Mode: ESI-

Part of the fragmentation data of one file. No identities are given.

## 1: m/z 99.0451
#1 productMz 98.964; h 18
#2 productMz 98.956; h 100
#3 productMz 98.939; h 96
#4 productMz 97.931; h 22

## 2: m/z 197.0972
#1 productMz 112.956; h 47
#2 productMz 106.944; h 9
#3 productMz 103.920; h 6
#4 productMz 96.960; h 43
#5 productMz 79.066; h 4
#6 productMz 78.959; h 100
#7 productMz 76.970; h 29
#8 productMz 61.988; h 54
#9 productMz 57.029; h 4

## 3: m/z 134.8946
#1 productMz 134.895; h 44
#2 productMz 75.008; h 100
#3 productMz 59.013; h 15

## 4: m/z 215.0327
#1 productMz 204.085; h 13
#2 productMz 192.926; h 8
#3 productMz 173.139; h 13
#4 productMz 165.919; h 12
#5 productMz 125.873; h 100
#6 productMz 120.074; h 10
#7 productMz 96.969; h 10
#8 productMz 72.966; h 10
#9 productMz 70.052; h 73
#10 productMz 61.990; h 10
#11 productMz 59.013; h 13
#12 productMz 53.010; h 12

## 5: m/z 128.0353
#1 productMz 128.035; h 100
#2 productMz 70.457; h 18
#3 productMz 51.366; h 4

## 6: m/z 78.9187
#1 productMz 78.919; h 100
#2 productMz 70.245; h 2

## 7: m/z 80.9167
#1 productMz 80.917; h 100

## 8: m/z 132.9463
#1 productMz 96.969; h 100
#2 productMz 87.067; h 18
#3 productMz 69.925; h 24

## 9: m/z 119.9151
#1 productMz 71.662; h 100
#2 productMz 65.513; h 74
#3 productMz 54.918; h 72

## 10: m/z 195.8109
#1 productMz 195.811; h 41
#2 productMz 160.842; h 100

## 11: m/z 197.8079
#1 productMz 197.808; h 55
#2 productMz 162.839; h 100
#3 productMz 160.842; h 37

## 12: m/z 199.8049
#1 productMz 199.805; h 84
#2 productMz 164.836; h 96
#3 productMz 162.839; h 100
